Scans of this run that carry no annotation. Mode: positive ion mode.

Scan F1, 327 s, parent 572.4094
131.074	100
505.335	17
103.080	14
189.114	9
117.095	8
132.076	8
492.333	6
175.138	5
493.334	3
247.159	3

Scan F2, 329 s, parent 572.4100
131.074	100
505.337	21
103.080	15
132.077	8
189.115	8
117.095	8
175.136	5
247.158	3
492.333	3
305.200	2

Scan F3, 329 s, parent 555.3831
131.074	100
455.314	17
103.080	13
117.095	9
132.077	8
166.089	7
523.355	7
333.212	6
144.107	6
277.093	6

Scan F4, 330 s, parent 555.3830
131.074	100
103.080	20
117.096	9
132.078	7
455.317	5
189.115	4
175.136	4
161.135	3
277.093	3
324.232	3

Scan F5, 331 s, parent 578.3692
505.337	100
506.340	26
507.342	4
447.295	2

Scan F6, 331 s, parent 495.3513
255.176	100
477.335	46
492.335	38
183.188	35
331.231	34
432.316	33
493.331	31
495.346	28
334.243	25
256.177	23

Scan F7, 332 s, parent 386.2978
95.090	100
109.105	67
165.167	50
183.177	37
229.112	32
144.107	31
230.120	23
81.075	21
123.120	19
85.032	15

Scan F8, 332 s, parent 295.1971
123.048	100
174.096	18
203.117	14
95.055	10
107.090	10
154.079	9
151.114	7
95.091	6
109.105	6
249.106	5

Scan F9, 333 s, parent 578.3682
505.336	100
578.360	87
506.339	22
507.340	5

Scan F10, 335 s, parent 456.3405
85.033	100
277.219	82
144.106	32
135.120	31
121.105	31
379.250	27
278.222	19
361.240	19
149.136	18
147.120	17

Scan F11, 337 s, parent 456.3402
456.334	100
85.033	40
277.219	27
135.121	13
121.105	12
144.105	12
379.250	8
259.208	7
361.240	7
149.136	6

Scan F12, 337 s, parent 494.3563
494.350	100
333.245	60
123.048	56
85.033	24
334.248	17
305.251	14
435.275	13
144.105	9
124.051	7
436.284	6

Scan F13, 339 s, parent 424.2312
231.152	100
120.085	92
186.131	62
277.158	50
148.080	44
333.198	35
379.202	31
222.131	21
232.155	17
121.088	16

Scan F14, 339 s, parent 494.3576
333.245	100
123.048	60
334.249	38
85.033	31
305.251	27
121.106	19
435.274	19
159.119	18
135.120	17
95.089	17

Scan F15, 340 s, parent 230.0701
230.067	100
202.036	81
169.056	43
158.063	31
130.032	18
174.041	17
215.042	10
197.087	10
170.062	8
147.029	8

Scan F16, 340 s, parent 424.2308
231.152	100
120.085	24
232.154	16
186.131	13
148.080	10
229.137	9
277.157	7
214.125	6
333.199	6
153.106	6

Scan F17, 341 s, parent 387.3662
352.324	100
369.352	65
353.251	23
147.121	23
159.121	19
95.090	18
353.328	18
355.268	18
133.104	16
107.091	16

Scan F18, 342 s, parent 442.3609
442.356	100
85.033	47
144.106	10
95.091	3
109.106	3
263.242	3
81.074	2
97.105	2
149.137	2
365.274	2

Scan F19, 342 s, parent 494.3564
494.350	100
333.245	59
123.048	49
85.034	27
334.249	15
305.251	13
435.277	13
144.106	8
436.280	4
137.065	3

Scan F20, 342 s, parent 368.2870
85.033	100
368.283	67
144.106	23
133.106	15
95.088	10
123.122	9
189.167	9
109.105	9
81.075	8
93.075	8

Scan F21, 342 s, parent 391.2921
355.267	100
159.121	75
133.106	32
145.106	28
147.119	28
161.135	28
356.271	27
199.152	26
373.277	22
121.105	20

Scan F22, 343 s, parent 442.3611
442.355	100
85.033	63
144.106	12
95.090	4
86.037	3
109.105	3
83.091	3
263.240	3
121.105	3
97.106	3

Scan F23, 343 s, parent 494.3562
494.349	100
333.244	60
123.048	51
85.033	27
334.247	18
435.275	12
305.249	12
165.095	8
144.107	6
306.254	4

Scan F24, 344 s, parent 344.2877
85.033	100
144.107	19
285.208	15
183.178	12
83.091	8
95.090	6
121.105	6
123.121	4
97.071	4
342.351	4

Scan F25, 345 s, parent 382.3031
382.298	100
85.033	71
109.106	30
144.106	23
123.121	20
255.162	12
69.076	11
153.131	10
147.121	9
95.091	7

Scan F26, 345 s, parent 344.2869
85.033	100
344.282	55
144.106	14
285.210	11
121.106	10
86.037	9
109.105	8
342.342	7
291.202	7
205.126	6

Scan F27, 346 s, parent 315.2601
95.090	100
81.075	91
109.105	77
135.121	49
93.074	44
121.105	39
107.090	34
123.120	31
133.105	30
147.121	26

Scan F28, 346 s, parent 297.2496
95.090	100
81.075	66
109.105	62
121.105	58
93.075	45
135.120	39
107.090	31
79.059	28
147.120	22
119.089	21

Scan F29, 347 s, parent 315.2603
95.090	100
109.105	84
81.075	78
135.121	42
107.090	41
121.105	37
93.074	33
161.137	28
123.121	27
133.106	26

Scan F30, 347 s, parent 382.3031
382.298	100
85.034	85
144.105	35
123.121	32
109.106	27
95.090	16
255.161	14
153.131	13
161.137	10
97.106	10

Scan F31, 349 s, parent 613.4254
131.074	100
103.080	22
117.095	11
132.077	10
189.114	6
162.058	5
175.137	5
462.268	3
355.260	3

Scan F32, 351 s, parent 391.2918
309.260	100
355.266	61
145.105	57
310.263	25
199.151	25
337.254	23
149.136	22
215.182	21
201.166	18
147.120	18

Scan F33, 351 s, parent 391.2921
309.260	100
355.265	54
145.105	54
310.263	26
337.255	25
149.136	25
199.151	22
215.183	21
201.166	19
213.167	18

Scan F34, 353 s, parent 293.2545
95.090	100
81.075	77
109.105	46
93.075	32
67.059	31
135.120	21
79.061	19
121.105	18
131.089	16
107.090	16

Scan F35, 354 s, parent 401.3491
383.333	100
147.120	69
161.136	69
135.121	65
201.168	59
365.322	55
133.105	51
107.090	50
109.106	44
121.106	39

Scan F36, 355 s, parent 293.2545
95.090	100
81.075	92
109.106	44
93.073	30
107.090	25
121.105	23
135.121	23
67.060	23
131.089	20
123.121	19

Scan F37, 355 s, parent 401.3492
383.333	100
161.136	66
147.120	57
133.105	56
135.121	54
121.105	47
201.168	43
215.182	43
203.183	42
365.321	38

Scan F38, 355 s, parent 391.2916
145.105	100
147.121	97
325.254	85
309.259	80
355.266	45
199.152	41
215.183	34
149.137	33
133.105	33
213.167	31

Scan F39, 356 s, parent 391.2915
309.261	100
85.033	81
147.120	78
145.104	76
325.256	62
355.266	54
199.151	45
213.168	44
161.136	40
215.184	37

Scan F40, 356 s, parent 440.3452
440.339	100
438.197	60
437.194	56
85.034	54
121.104	15
135.123	14
151.080	13
147.121	13
438.324	12
165.095	12

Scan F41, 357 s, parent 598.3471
146.064	100
355.266	65
190.054	52
208.064	40
162.059	33
356.270	25
462.269	12
147.067	11
191.057	9
337.253	7

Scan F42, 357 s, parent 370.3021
85.033	100
355.267	26
311.226	16
159.122	16
121.106	12
144.107	12
145.107	11
135.122	11
193.050	10
191.183	9

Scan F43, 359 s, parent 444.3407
444.334	100
85.033	53
287.225	35
325.239	21
144.105	15
223.209	14
205.198	14
151.080	11
191.110	9
353.233	9

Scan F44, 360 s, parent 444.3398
444.335	100
85.033	65
287.225	46
151.079	32
325.242	23
191.110	20
144.106	16
223.210	15
147.121	11
133.105	10

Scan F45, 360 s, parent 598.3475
146.064	100
355.266	96
208.064	76
190.053	74
162.059	68
356.270	27
209.068	12
147.068	9
462.269	9
245.158	8

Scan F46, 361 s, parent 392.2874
85.033	100
392.282	25
333.208	19
119.090	15
105.074	12
144.106	12
183.069	12
91.059	11
133.106	11
203.183	10

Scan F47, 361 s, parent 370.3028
85.033	100
144.105	14
311.222	12
135.120	7
350.307	6
351.307	5
191.182	5
209.193	5
268.266	5
95.090	5

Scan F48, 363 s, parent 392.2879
85.033	100
333.208	16
91.059	15
183.069	13
119.089	12
144.105	11
105.074	10
284.296	10
133.106	9
107.089	7

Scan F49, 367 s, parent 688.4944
131.074	100
189.115	16
103.080	15
621.417	13
132.078	10
117.095	8
175.137	8
247.156	7
305.197	5
688.486	4

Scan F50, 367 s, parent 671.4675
131.075	100
103.079	22
117.094	11
132.077	9
189.114	6
362.271	5
175.135	4
500.375	3
115.078	2
335.231	2

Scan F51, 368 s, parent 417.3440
357.281	100
358.285	28
415.286	24
135.121	23
161.136	20
221.158	18
201.167	18
147.121	17
175.152	17
109.104	17

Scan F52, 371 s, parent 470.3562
470.349	100
85.033	34
277.219	31
135.120	15
121.105	14
144.105	13
379.251	11
361.239	7
278.224	7
259.210	7

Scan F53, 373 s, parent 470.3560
470.350	100
277.219	37
85.033	32
135.122	15
121.105	13
165.096	12
379.250	9
144.106	9
147.121	9
278.221	8

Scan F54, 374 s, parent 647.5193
279.234	100
297.244	31
261.224	22
280.238	20
109.105	7
298.249	7
243.214	5
95.090	5
123.121	5
262.227	5

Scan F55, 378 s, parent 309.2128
123.049	100
266.037	20
238.038	11
248.027	10
124.051	8
163.080	7
202.023	6
220.032	6
107.091	6
240.056	5

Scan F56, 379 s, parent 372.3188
85.033	100
372.313	75
313.242	25
144.106	25
357.284	18
147.121	12
355.268	12
95.089	11
211.210	11
215.181	10

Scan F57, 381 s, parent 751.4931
679.460	100
131.075	37
680.466	34
132.077	10
681.466	10

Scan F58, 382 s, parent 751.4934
751.482	100
679.462	7
680.464	3
131.074	2
681.465	1

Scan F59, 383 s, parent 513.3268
513.320	100
511.304	18
413.235	10
493.295	9
495.307	3
494.294	3
414.238	2
329.172	1
133.090	1
109.106	1

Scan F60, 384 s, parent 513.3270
513.320	100
511.305	20
413.232	4
493.295	4
414.232	2
495.312	2
329.175	2
165.096	1
494.295	1
510.294	1

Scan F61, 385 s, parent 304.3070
212.241	100
91.059	96
304.303	78
213.244	12
92.062	8

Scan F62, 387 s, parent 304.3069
91.059	100
212.240	89
304.302	63
213.244	14
92.062	7

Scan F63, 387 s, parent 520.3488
184.077	100
104.111	24
520.341	21
185.080	6
125.004	6
86.101	5
502.331	4
337.276	3
258.112	3

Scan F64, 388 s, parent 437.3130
165.094	100
147.121	52
205.126	23
107.090	23
145.104	21
217.125	20
159.121	19
149.136	17
121.106	16
105.074	15

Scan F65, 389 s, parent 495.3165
495.309	100
411.252	14
412.255	5
327.196	4
165.095	3
477.301	3
355.191	3
328.198	2
95.089	1
184.078	1

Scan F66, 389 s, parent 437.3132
165.095	100
147.121	32
149.137	23
205.126	20
217.125	18
145.105	18
121.105	17
159.120	15
107.090	15
231.141	14

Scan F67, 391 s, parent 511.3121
509.287	100
493.293	70
165.095	63
369.207	62
177.095	39
135.120	36
109.106	32
371.194	28
95.090	28
494.297	27

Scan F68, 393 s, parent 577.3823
383.332	100
141.022	53
401.343	37
384.336	34
257.193	29
109.069	18
271.208	17
365.323	16
402.348	14
159.032	10

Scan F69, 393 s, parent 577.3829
383.334	100
141.022	54
384.336	30
401.343	30
257.193	28
109.069	25
365.323	20
97.069	14
271.209	14
159.033	11

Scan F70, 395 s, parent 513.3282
511.304	100
131.075	10
493.291	7
327.196	7
411.220	4
494.296	4
147.120	4
345.192	4
175.138	4
475.287	4

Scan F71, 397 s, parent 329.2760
95.090	100
109.106	92
81.075	81
135.121	49
121.105	45
161.135	39
133.104	37
261.224	37
93.075	36
149.136	34

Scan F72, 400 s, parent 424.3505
424.345	100
85.033	77
144.105	19
122.031	13
189.167	11
133.105	9
95.089	9
147.121	7
109.106	6
105.074	6

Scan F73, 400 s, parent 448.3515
448.345	100
85.033	34
144.105	19
109.105	10
81.077	10
93.075	10
149.099	9
445.322	9
147.120	9
135.120	8

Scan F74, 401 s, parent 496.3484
184.077	100
104.112	26
496.342	22
493.293	22
125.003	13
409.235	12
494.297	8
135.121	6
109.105	5
478.329	5

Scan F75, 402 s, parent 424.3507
85.033	100
144.105	23
122.031	23
335.192	20
189.168	19
353.203	19
119.090	13
133.104	13
147.121	10
81.076	8

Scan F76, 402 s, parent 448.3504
445.316	100
165.095	52
446.318	44
85.034	17
166.100	8
446.262	7
109.104	5
137.136	5
135.122	5
107.090	5

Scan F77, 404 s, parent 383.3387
159.120	100
145.106	93
157.105	79
133.105	58
147.120	57
365.323	54
173.136	43
109.107	41
105.074	39
161.136	39

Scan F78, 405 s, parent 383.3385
159.121	100
145.105	96
157.105	81
147.120	56
133.106	54
81.075	39
161.136	37
173.135	36
131.089	35
121.106	34

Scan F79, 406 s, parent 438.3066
266.287	100
284.298	24
267.291	22
165.095	13
438.300	8
155.015	7
364.264	6
285.300	5
166.099	3
420.291	3

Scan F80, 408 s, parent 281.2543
95.090	100
81.075	78
109.106	59
133.105	54
83.091	53
107.090	41
147.120	38
121.105	37
119.089	37
135.121	34

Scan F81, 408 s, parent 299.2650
95.090	100
109.105	65
81.075	56
121.105	49
83.090	48
133.105	43
135.121	37
97.106	37
107.090	36
93.074	36

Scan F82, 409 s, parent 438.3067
266.287	100
140.072	38
267.291	24
284.300	22
165.094	11
155.015	9
364.266	7
335.167	6
285.303	6
173.018	5

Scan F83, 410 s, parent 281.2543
95.090	100
81.075	81
109.105	52
119.090	49
93.074	44
83.090	40
133.105	40
135.121	37
107.090	37
69.076	36

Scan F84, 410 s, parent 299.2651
95.090	100
121.105	54
109.105	54
83.091	47
107.089	47
147.120	43
133.105	43
81.075	41
97.106	41
93.074	39

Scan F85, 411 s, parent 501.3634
501.356	100
499.377	26
443.259	7
337.273	5
131.073	4
498.361	3
104.112	2
338.274	2
445.271	2
444.252	2

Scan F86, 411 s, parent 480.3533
184.077	100
480.346	88
104.111	63
125.004	43
165.094	31
181.030	29
240.103	26
86.101	24
205.125	8
166.067	7

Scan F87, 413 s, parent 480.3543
165.095	100
480.348	61
184.077	60
104.112	50
125.004	33
181.029	25
240.103	24
205.126	22
231.141	18
86.101	14

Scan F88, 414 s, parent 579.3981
367.339	100
385.349	61
141.022	42
368.342	29
241.199	25
255.213	18
386.354	17
259.209	13
187.152	11
179.182	9

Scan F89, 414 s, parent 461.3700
292.302	100
165.094	49
310.314	24
355.218	21
151.080	13
293.311	12
147.120	11
132.107	10
205.126	10
187.154	8

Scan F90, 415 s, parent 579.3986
367.338	100
385.349	74
141.022	51
368.342	38
241.199	27
386.352	23
259.209	21
255.214	20
187.152	16
135.121	15

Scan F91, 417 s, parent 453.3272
453.321	100
115.040	13
165.094	7
135.120	3
361.270	2
95.090	2
109.105	2
137.063	2
198.130	2
107.088	1

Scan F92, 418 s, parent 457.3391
165.094	100
454.321	29
135.120	17
166.097	16
203.111	13
121.105	11
205.126	11
167.075	10
231.142	9
153.131	9

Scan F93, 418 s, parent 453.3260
165.095	100
115.042	28
203.110	21
147.121	18
135.118	14
123.050	13
149.135	13
119.091	13
317.244	13
159.121	12

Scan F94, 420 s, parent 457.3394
165.095	100
205.127	30
109.105	21
135.122	18
121.105	18
455.323	18
151.079	16
81.074	16
454.321	13
133.105	13

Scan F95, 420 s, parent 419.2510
197.084	100
231.104	21
198.087	21
235.097	20
147.122	15
191.074	14
123.120	13
181.090	12
95.090	12
219.104	12

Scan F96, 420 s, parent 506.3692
184.077	100
104.111	80
240.102	41
125.004	40
181.029	31
86.101	23
131.075	9
166.068	9
185.079	9
503.359	7

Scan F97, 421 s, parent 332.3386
332.334	100
240.271	98
91.059	82
241.274	16
92.062	6

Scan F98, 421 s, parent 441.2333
165.094	100
231.141	20
205.125	18
109.107	15
133.106	13
135.121	13
107.090	13
149.098	12
147.122	11
189.164	11

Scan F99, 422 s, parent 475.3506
165.095	100
231.142	19
205.126	12
139.028	11
203.109	11
166.097	9
177.094	9
95.089	9
135.119	9
149.100	8

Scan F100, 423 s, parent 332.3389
240.272	100
332.335	88
91.059	85
241.276	12
92.062	6

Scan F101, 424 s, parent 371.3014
147.121	100
135.121	76
161.137	72
95.091	71
121.105	70
133.105	64
109.107	60
215.184	57
107.088	44
119.089	43

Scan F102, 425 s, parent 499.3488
497.326	100
499.342	91
451.275	25
496.317	20
433.265	11
496.812	9
133.090	6
415.254	5
460.305	5
452.282	5

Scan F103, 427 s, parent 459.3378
459.333	100
165.093	14
131.074	14
166.098	11
159.120	9
161.135	8
457.339	7
109.105	7
151.078	6
145.104	6

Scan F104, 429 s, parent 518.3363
489.326	100
515.348	93
87.050	90
117.095	81
516.333	69
175.138	65
482.312	60
119.075	57
491.282	56
515.268	53

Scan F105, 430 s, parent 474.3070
474.303	100
165.095	35
438.291	35
438.788	14
259.143	10
131.075	9
109.105	9
147.120	9
119.090	7
353.200	6

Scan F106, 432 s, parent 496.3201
155.014	100
98.989	33
467.310	10
493.300	10
81.074	9
165.095	9
229.045	8
493.345	8
95.089	8
477.312	7

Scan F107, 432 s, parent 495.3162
155.014	100
98.988	38
493.295	17
229.052	9
493.345	9
116.076	8
173.026	8
165.095	7
109.109	7
123.121	6

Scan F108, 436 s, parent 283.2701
135.121	100
121.105	93
107.090	91
83.090	90
93.074	81
149.137	76
97.105	71
97.069	59
95.090	57
109.105	49

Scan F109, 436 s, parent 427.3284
151.079	100
191.110	26
152.083	10
205.127	10
135.120	7
339.224	6
357.233	6
165.096	5
177.095	4
153.130	3

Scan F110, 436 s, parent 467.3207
467.314	100
317.247	57
318.251	11
465.300	5
194.131	4
261.182	2
193.123	2
319.253	1
95.089	1
464.314	1

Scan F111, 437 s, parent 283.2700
135.121	100
121.105	92
95.090	91
93.074	81
107.090	81
149.137	75
83.090	69
97.105	64
81.075	57
97.069	47

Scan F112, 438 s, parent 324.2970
95.090	100
306.282	100
81.075	70
109.105	64
307.269	34
93.075	29
133.105	28
121.105	27
107.090	26
147.120	25

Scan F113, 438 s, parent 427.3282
151.079	100
191.110	25
152.082	11
339.222	9
205.125	9
357.234	9
109.106	7
123.083	6
135.121	5
149.137	5

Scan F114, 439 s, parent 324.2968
186.225	100
95.090	76
306.282	62
81.075	55
109.105	37
93.074	23
307.268	21
67.060	19
133.105	18
107.090	17

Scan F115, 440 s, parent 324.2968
186.225	100
95.090	16
306.283	11
81.075	11
184.211	10
187.228	7
109.105	7
67.060	5
93.075	4
307.268	4

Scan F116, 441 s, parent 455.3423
455.336	100
115.041	13
363.288	2
165.094	1
199.140	1
119.090	1
121.105	1
364.299	1
145.103	1
133.107	1

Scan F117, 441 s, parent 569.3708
117.095	100
175.138	88
540.358	88
419.225	83
361.183	77
533.353	76
157.126	60
303.140	57
108.091	55
103.043	53

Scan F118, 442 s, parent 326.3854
326.381	100
186.226	21
187.228	3
184.210	3
306.283	2
95.090	1
81.075	1
109.106	1

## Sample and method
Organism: Mus musculus
MS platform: impact
Study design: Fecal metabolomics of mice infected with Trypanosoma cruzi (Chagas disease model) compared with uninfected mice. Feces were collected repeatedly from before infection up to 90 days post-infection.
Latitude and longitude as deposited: 32.84 N, 117.26 W
Method: LC-MS C18 positive ESI, maXis Impact
Infection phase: post
Health: healthy
Material: feces
Extract: 50% methanol
Treatment: uninfected control
Time: day 10 post-infection
